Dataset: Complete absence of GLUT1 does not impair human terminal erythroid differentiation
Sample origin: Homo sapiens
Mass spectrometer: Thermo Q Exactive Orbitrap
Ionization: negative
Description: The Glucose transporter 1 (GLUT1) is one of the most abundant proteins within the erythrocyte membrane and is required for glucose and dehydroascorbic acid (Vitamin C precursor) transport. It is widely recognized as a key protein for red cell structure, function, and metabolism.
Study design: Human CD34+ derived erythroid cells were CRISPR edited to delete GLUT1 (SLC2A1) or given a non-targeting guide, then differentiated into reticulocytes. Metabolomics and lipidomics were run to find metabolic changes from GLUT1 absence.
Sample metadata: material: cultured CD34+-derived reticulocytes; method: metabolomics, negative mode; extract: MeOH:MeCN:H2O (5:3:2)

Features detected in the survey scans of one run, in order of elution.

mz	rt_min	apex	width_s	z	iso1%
409.2533	2.42	8.4e3	2	-	-
127.0386	2.42	6.4e3	4	-	-
593.3921	2.42	4.7e3	4	-	-
912.5683	2.43	1.1e4	7	1	63
371.0657	2.43	9.6e3	4	-	-
325.2564	2.43	6.7e3	3	-	-
185.1172	2.44	1.3e4	6	-	-
558.3324	2.44	7.7e3	10	-	-
277.2169	2.45	3.6e4	3	1	22
750.5442	2.45	3.2e4	46	-	-
705.4785	2.45	1.7e4	12	-	-
409.2618	2.46	1.1e4	4	-	-
671.4165	2.46	9.1e3	2	-	-
555.2659	2.46	7.0e3	5	-	-
347.2595	2.46	2.7e4	2	-	-
195.0441	2.46	1.1e4	36	-	-
539.3380	2.46	1.1e4	4	-	-
702.5418	2.46	7.0e3	9	-	-
367.2717	2.46	5.0e3	2	-	-
719.4863	2.47	1.0e4	4	-	-
101.9321	2.47	8.5e3	5	-	-
613.3327	2.48	4.9e4	2	-	-
329.2877	2.48	3.1e4	34	-	-
640.3517	2.48	3.0e4	2	-	-
405.2858	2.48	1.1e4	13	-	-
569.4965	2.48	9.6e3	2	-	-
786.5042	2.48	8.2e3	10	-	-
706.5703	2.48	8.1e3	5	-	-
327.2536	2.48	7.5e3	9	-	-
161.0442	2.48	6.7e3	4	-	-
691.9638	2.48	5.8e3	2	-	-
760.5481	2.48	5.4e3	6	-	-
171.1378	2.48	3.9e4	2	-	-
621.4366	2.48	2.9e4	4	1	43
392.3083	2.48	2.0e4	34	-	-
635.4521	2.48	7.5e3	3	-	-
219.1018	2.48	5.9e3	4	-	-
250.1443	2.49	4.4e4	2	-	-
553.3529	2.49	2.7e4	2	-	-
446.2407	2.49	2.5e4	34	-	-
150.0005	2.49	1.2e4	14	-	-
118.8980	2.49	1.1e4	2	-	-
611.4079	2.49	8.8e3	3	-	-
115.0749	2.49	7.7e3	15	-	-
159.0286	2.49	7.4e3	6	-	-
345.2826	2.49	7.3e3	3	-	-
392.2921	2.49	5.6e3	3	-	-
183.1015	2.49	5.1e3	4	-	-
568.3613	2.50	2.3e4	19	-	-
687.4109	2.50	1.1e4	2	-	-
475.3900	2.50	7.8e3	5	-	-
306.1343	2.50	7.5e3	2	-	-
126.9034	2.50	7.1e3	7	-	-
761.5148	2.50	6.4e3	4	-	-
289.0868	2.50	5.5e3	6	-	-
158.0809	2.50	5.4e3	6	-	-
819.5515	2.50	7.7e3	5	-	-
298.1558	2.50	6.8e3	7	-	-
213.0549	2.50	5.9e3	4	-	-
861.5485	2.51	2.5e4	6	-	-
571.5116	2.51	7.9e3	3	-	-
313.2381	2.52	1.2e4	3	-	-
799.5482	2.52	8.9e3	3	-	-
806.4976	2.52	6.4e3	4	-	-
156.0653	2.52	9.2e3	27	-	-
201.1122	2.52	8.6e3	8	-	-
149.9931	2.52	8.6e3	6	-	-
159.9178	2.52	8.6e3	26	-	-
185.1534	2.52	7.9e3	3	-	-
169.0646	2.52	6.0e3	5	-	-
771.5174	2.53	4.0e4	5	1	41
745.5021	2.53	2.2e4	5	1	41
161.9343	2.53	1.9e4	18	-	-
862.5533	2.53	1.5e4	6	-	-
594.8806	2.53	1.3e4	10	-	-
590.3819	2.53	1.3e4	7	1	52
325.2745	2.53	1.3e4	3	-	-
472.2233	2.53	1.2e4	15	-	-
285.2432	2.53	1.0e4	2	-	-
213.1488	2.53	9.8e3	18	-	-
309.1737	2.53	9.2e3	12	-	-
133.9902	2.53	6.9e3	3	-	-
237.1490	2.53	6.5e3	3	-	-
216.0541	2.53	6.4e3	3	-	-
595.0996	2.53	5.4e3	3	-	-
528.3086	2.54	5.0e4	3	1	26
378.2923	2.54	3.4e4	29	-	-
761.5803	2.54	1.2e4	17	-	-
475.3826	2.54	1.1e4	6	-	-
769.5573	2.54	9.1e3	8	-	-
218.8571	2.54	7.2e3	4	-	-
155.1064	2.54	7.1e3	6	-	-
117.0178	2.54	7.0e3	6	-	-
183.0035	2.54	7.0e3	2	-	-
779.5610	2.54	8.7e3	5	-	-
819.4960	2.54	8.6e3	11	-	-
729.1763	2.54	6.2e3	5	-	-
760.5124	2.55	1.8e4	19	-	-
145.0492	2.55	1.1e4	4	-	-
813.5422	2.55	9.6e3	27	-	-
137.9851	2.55	9.0e3	4	-	-
683.4467	2.55	6.8e3	8	-	-
256.8457	2.55	6.7e3	4	-	-
221.0810	2.55	6.3e3	6	-	-
327.1264	2.56	2.7e4	2	-	-
635.4738	2.56	2.4e4	2	1	39
295.1886	2.56	2.1e4	2	-	-
431.2173	2.56	1.5e4	6	-	-
573.3095	2.56	1.3e4	5	-	-
159.1013	2.56	7.5e3	6	-	-
173.1170	2.56	6.1e3	5	-	-
473.2196	2.56	3.5e4	19	1	41
306.1343	2.56	2.0e4	2	-	-
316.7785	2.56	1.2e4	11	-	-
199.0060	2.56	7.8e3	6	-	-
110.9741	2.56	7.6e3	4	-	-
787.6716	2.56	6.4e3	3	-	-
102.0180	2.56	5.0e3	3	-	-
641.5719	2.57	5.0e4	30	1	55
536.3801	2.57	4.2e4	26	-	-
556.3035	2.57	3.6e4	3	1	29
712.9855	2.57	3.2e4	8	-	-
341.2693	2.57	3.2e4	2	-	-
889.5709	2.57	3.0e4	4	1	26
522.3892	2.57	2.8e4	27	-	-
818.5912	2.57	2.5e4	26	-	-
594.3762	2.57	2.4e4	16	-	-
742.5386	2.57	2.4e4	21	-	-
822.5720	2.57	2.4e4	12	-	-
797.5335	2.57	2.1e4	4	-	-
726.5438	2.57	1.7e4	22	1	58
728.5591	2.57	1.6e4	25	-	-
778.5588	2.57	1.3e4	16	-	-
718.4869	2.57	1.3e4	4	-	-
466.3296	2.57	1.3e4	15	-	-
844.6062	2.57	1.2e4	24	-	-
803.5631	2.57	1.2e4	8	-	-
585.5277	2.57	1.2e4	27	-	-
713.4883	2.57	1.1e4	23	-	-
764.5533	2.57	1.1e4	7	-	-
842.5881	2.57	9.9e3	13	-	-
525.2005	2.57	9.6e3	19	-	-
911.4559	2.57	9.6e3	12	-	-
122.9741	2.57	9.4e3	13	-	-
367.2434	2.57	9.4e3	9	-	-
765.5066	2.57	8.9e3	2	-	-
742.5014	2.57	8.5e3	7	-	-
761.5156	2.57	7.8e3	9	-	-
452.2777	2.57	7.8e3	2	-	-
704.4704	2.57	7.6e3	4	2	62
92.9997	2.57	7.6e3	3	-	-
791.5989	2.57	7.5e3	6	-	-
681.5484	2.57	6.4e3	3	-	-
85.0278	2.57	5.6e3	5	-	-
760.5470	2.57	5.6e3	2	-	-
72.9914	2.57	5.4e3	5	-	-
876.5057	2.57	1.9e4	13	1	65
832.5123	2.57	1.4e4	9	1	51
791.5552	2.57	1.3e4	16	-	-
475.3907	2.57	9.0e3	6	-	-
595.8880	2.57	9.0e3	11	-	-
101.9321	2.57	7.1e3	5	-	-
199.1330	2.57	5.8e3	3	-	-
392.3194	2.57	5.6e3	2	-	-
461.1154	2.58	2.5e4	4	1	41
597.3677	2.58	2.2e4	26	-	-
431.2104	2.58	2.1e4	5	-	-
126.9997	2.58	1.9e4	27	-	-
806.5826	2.58	1.9e4	18	-	-
691.4625	2.58	9.9e3	5	-	-
590.3383	2.58	8.8e3	4	-	-
113.9246	2.58	7.5e3	11	-	-
829.5781	2.58	7.0e3	7	-	-
687.4720	2.59	6.7e3	4	-	-
122.0313	2.60	7.8e3	22	-	-
672.4526	2.60	2.8e4	2	2	61
828.5746	2.60	1.8e4	4	-	-
378.3030	2.60	1.1e4	25	-	-
369.3005	2.60	1.1e4	2	-	-
418.3432	2.60	1.0e4	27	-	-
525.3096	2.60	9.7e3	5	-	-
807.5866	2.60	9.0e3	4	-	-
787.5325	2.60	8.5e3	2	-	-
799.5476	2.60	7.3e3	2	-	-
766.5124	2.60	7.0e3	3	-	-
684.4546	2.61	4.9e4	25	-	-
913.5806	2.61	3.7e4	5	1	47
301.2169	2.61	3.5e4	2	1	20
725.4892	2.61	3.3e4	21	1	21
419.3005	2.61	2.9e4	2	-	-
464.2774	2.61	2.5e4	5	1	26
142.9235	2.61	1.8e4	17	-	-
840.5752	2.61	1.8e4	13	-	-
409.2718	2.61	1.2e4	2	-	-
785.5058	2.61	1.1e4	10	-	-
777.5472	2.61	1.0e4	2	-	-
583.5119	2.61	2.9e4	2	1	58
457.3164	2.61	1.7e4	2	-	-
737.5363	2.61	1.4e4	11	-	-
816.5724	2.61	1.2e4	22	-	-
847.5806	2.61	1.1e4	16	-	-
119.9313	2.61	6.3e3	6	-	-
237.0972	2.61	6.2e3	2	-	-
218.8571	2.61	5.4e3	6	-	-
141.9271	2.61	5.3e3	2	-	-
171.0651	2.61	5.2e3	3	-	-
201.9051	2.62	9.1e3	16	-	-
717.5261	2.62	6.9e3	3	-	-
256.8459	2.62	5.5e3	8	-	-
754.5705	2.63	1.0e4	14	-	-
357.2462	2.63	5.7e3	3	-	-
289.0866	2.63	5.3e3	3	-	-
154.9642	2.63	5.2e3	8	-	-
74.9890	2.63	3.5e4	2	-	-
298.0461	2.63	2.8e4	2	-	-
299.0436	2.63	2.4e4	2	-	-
598.1298	2.63	1.9e4	2	-	-
92.0200	2.63	1.8e4	2	-	-
786.5308	2.63	1.3e4	16	-	-
144.9220	2.63	1.1e4	25	-	-
784.5128	2.63	7.9e3	5	-	-
93.0173	2.64	9.0e3	2	-	-
745.5574	2.64	7.5e3	2	-	-
168.0290	2.64	5.9e3	4	-	-
609.5277	2.65	3.3e4	2	1	41
696.9563	2.65	1.3e4	11	-	-
155.0700	2.65	8.6e3	30	-	-
711.4471	2.65	1.5e4	2	-	-
790.5953	2.65	1.1e4	19	-	-
745.1378	2.65	1.0e4	26	-	-
146.9645	2.65	1.0e4	15	-	-
506.2877	2.65	7.8e3	3	-	-
738.5405	2.65	7.4e3	11	-	-
782.4969	2.65	6.4e3	5	-	-
159.0286	2.65	6.4e3	15	-	-
705.4785	2.66	2.3e4	3	-	-
743.5423	2.66	1.1e4	14	-	-
337.3110	2.66	1.1e4	4	-	-
706.5710	2.66	7.7e3	7	-	-
858.6216	2.66	7.6e3	19	-	-
777.5460	2.66	7.3e3	5	-	-
277.0508	2.66	6.2e3	5	-	-
571.5120	2.67	4.0e4	2	-	-
814.5603	2.67	3.9e4	16	1	48
690.5803	2.67	2.9e4	24	1	24
709.4625	2.67	2.5e4	3	2	65
341.2694	2.67	1.9e4	3	-	-
692.4712	2.67	1.7e4	13	-	-
748.5694	2.67	1.6e4	18	-	-
715.6093	2.67	1.5e4	8	-	-
910.4533	2.67	1.4e4	16	-	-
198.0631	2.67	1.3e4	23	-	-
762.5638	2.67	1.2e4	17	-	-
744.1393	2.67	1.1e4	10	-	-
849.5965	2.67	1.0e4	18	-	-
535.3496	2.67	9.0e3	14	-	-
742.5014	2.67	8.5e3	4	-	-
683.4469	2.67	8.0e3	3	-	-
174.8859	2.67	7.6e3	16	-	-
213.1851	2.67	7.3e3	3	-	-
766.5127	2.67	7.2e3	6	-	-
527.2523	2.67	6.8e3	3	-	-
145.0492	2.67	6.6e3	4	-	-
294.8306	2.67	6.5e3	9	-	-
213.0548	2.67	6.4e3	8	-	-
199.1329	2.67	6.4e3	16	-	-
116.8927	2.67	6.1e3	4	-	-
903.5240	2.67	5.9e3	4	-	-
888.4702	2.67	2.9e4	13	1	58
795.5491	2.67	2.2e4	4	-	-
841.5782	2.67	1.0e4	14	-	-
117.0178	2.67	7.2e3	9	-	-
278.1840	2.67	6.7e3	2	-	-
327.1801	2.67	6.2e3	4	-	-
581.3722	2.68	1.6e4	5	-	-
797.5329	2.68	1.4e4	4	-	-
117.0541	2.68	8.9e3	7	-	-
119.9454	2.68	8.7e3	17	-	-
361.2776	2.68	6.7e3	6	-	-
157.0493	2.68	6.6e3	6	-	-
155.0004	2.68	6.5e3	11	-	-
211.1331	2.68	5.9e3	3	-	-
139.0134	2.68	5.5e3	3	-	-
199.0060	2.68	5.5e3	4	-	-
116.9613	2.68	4.9e3	4	-	-
838.5570	2.69	1.0e4	26	-	-
92.9263	2.69	9.4e3	15	-	-
162.9304	2.69	6.2e3	6	-	-
821.5660	2.69	3.1e4	20	-	-
368.2652	2.69	2.8e4	5	-	-
671.4445	2.69	2.5e4	10	-	-
796.5465	2.69	1.6e4	13	-	-
819.5937	2.69	1.4e4	20	-	-
798.5363	2.69	1.2e4	4	-	-
759.6168	2.69	1.1e4	8	-	-
764.5535	2.69	1.0e4	4	-	-
826.5594	2.69	9.9e3	9	-	-
298.1559	2.69	9.7e3	6	-	-
807.5871	2.69	9.1e3	5	-	-
823.5774	2.69	8.0e3	6	-	-
678.4542	2.69	7.6e3	4	-	-
854.5900	2.69	7.3e3	3	-	-
704.5967	2.69	7.1e3	18	-	-
161.0442	2.69	6.8e3	13	-	-
555.2658	2.69	6.2e3	10	-	-
683.1709	2.69	5.1e3	5	-	-
793.5338	2.69	4.8e3	3	-	-
299.2587	2.70	3.3e4	3	-	-
550.3143	2.70	1.2e4	5	-	-
673.4810	2.70	9.6e3	13	-	-
663.4875	2.70	7.1e3	3	-	-
271.2275	2.70	5.1e3	8	-	-
243.1596	2.70	4.8e3	6	-	-
785.6693	2.71	1.8e4	31	-	-
696.4547	2.71	1.5e4	23	-	-
820.5612	2.71	1.4e4	5	-	-
692.9733	2.71	1.4e4	11	-	-
762.5624	2.71	7.3e3	2	-	-
784.5116	2.71	6.5e3	6	-	-
159.1013	2.71	6.2e3	9	-	-
433.3317	2.71	1.3e4	2	-	-
683.9493	2.71	8.9e3	7	-	-
593.3923	2.71	8.6e3	10	-	-
833.5161	2.71	7.6e3	7	-	-
571.5120	2.72	4.7e4	2	1	38
101.9321	2.72	7.3e3	8	-	-
85.0278	2.73	6.4e3	5	-	-
171.0650	2.73	5.1e3	3	-	-
437.3268	2.73	2.0e4	2	-	-
183.0440	2.73	1.6e4	36	-	-
144.0440	2.73	1.2e4	37	-	-
706.4826	2.73	7.1e3	4	-	-
691.5821	2.73	6.4e3	4	-	-
187.1328	2.73	5.2e3	2	-	-
152.0340	2.73	4.6e3	2	-	-
173.1170	2.74	6.9e3	12	-	-
776.5487	2.74	6.0e3	4	-	-
219.1018	2.74	5.3e3	2	-	-
581.3544	2.75	1.1e4	15	-	-
598.3696	2.75	9.0e3	10	-	-
330.2909	2.75	7.8e3	6	-	-
110.9742	2.75	6.0e3	3	-	-
187.0600	2.75	5.5e3	2	-	-
327.2538	2.75	1.0e4	2	-	-
381.3371	2.75	9.9e3	2	-	-
722.4697	2.76	1.7e4	4	-	-
213.1852	2.76	7.4e3	12	-	-
462.1163	2.76	6.2e3	4	-	-
240.0762	2.76	6.1e3	4	-	-
729.5625	2.76	5.3e3	2	-	-
150.0546	2.76	4.2e3	3	-	-
431.2185	2.77	1.1e4	3	-	-
475.3911	2.77	1.0e4	5	-	-
271.1183	2.77	6.2e3	8	-	-
99.0071	2.77	4.7e3	3	-	-
536.4036	2.78	9.0e3	10	-	-
363.1846	2.78	5.6e3	5	-	-
125.0229	2.78	5.4e3	4	-	-
779.5603	2.78	7.7e3	9	-	-
683.4473	2.78	7.6e3	3	-	-
409.2538	2.78	7.4e3	11	-	-
216.0540	2.78	6.3e3	9	-	-
127.0386	2.78	4.8e3	4	-	-
478.2935	2.79	1.5e4	5	-	-
571.4364	2.79	1.3e4	2	-	-
547.4211	2.79	1.3e4	10	-	-
141.0154	2.79	1.0e4	29	-	-
596.1203	2.79	9.6e3	17	-	-
240.0636	2.79	9.2e3	8	-	-
150.0005	2.79	8.8e3	13	-	-
197.0133	2.79	8.1e3	30	-	-
877.5085	2.79	7.6e3	2	-	-
94.9234	2.79	7.4e3	8	-	-
278.1840	2.79	7.2e3	5	-	-
387.2932	2.79	7.2e3	7	-	-
523.3941	2.79	7.1e3	3	-	-
255.1960	2.79	6.7e3	9	-	-
115.0021	2.79	6.6e3	5	-	-
427.2183	2.80	4.5e4	4	1	18
136.8971	2.80	4.5e4	5	-	-
741.4975	2.80	4.3e4	2	1	54
593.3719	2.80	3.7e4	10	-	-
847.4426	2.80	3.5e4	3	-	-
446.2410	2.80	3.5e4	3	-	-
530.1392	2.80	3.4e4	3	-	-
836.5409	2.80	3.4e4	29	1	53
573.3095	2.80	2.1e4	4	-	-
722.9713	2.80	2.1e4	2	-	-
615.3593	2.80	2.0e4	8	-	-
743.1385	2.80	1.9e4	29	-	-
832.5124	2.80	1.7e4	3	-	-
809.5162	2.80	1.4e4	11	-	-
911.4563	2.80	1.2e4	7	-	-
552.1997	2.80	1.1e4	3	-	-
736.4913	2.80	1.0e4	8	-	-
713.4879	2.80	8.9e3	2	-	-
651.2870	2.80	8.7e3	6	-	-
639.1275	2.80	7.7e3	6	-	-
594.8808	2.80	7.3e3	7	-	-
595.0992	2.80	7.0e3	6	-	-
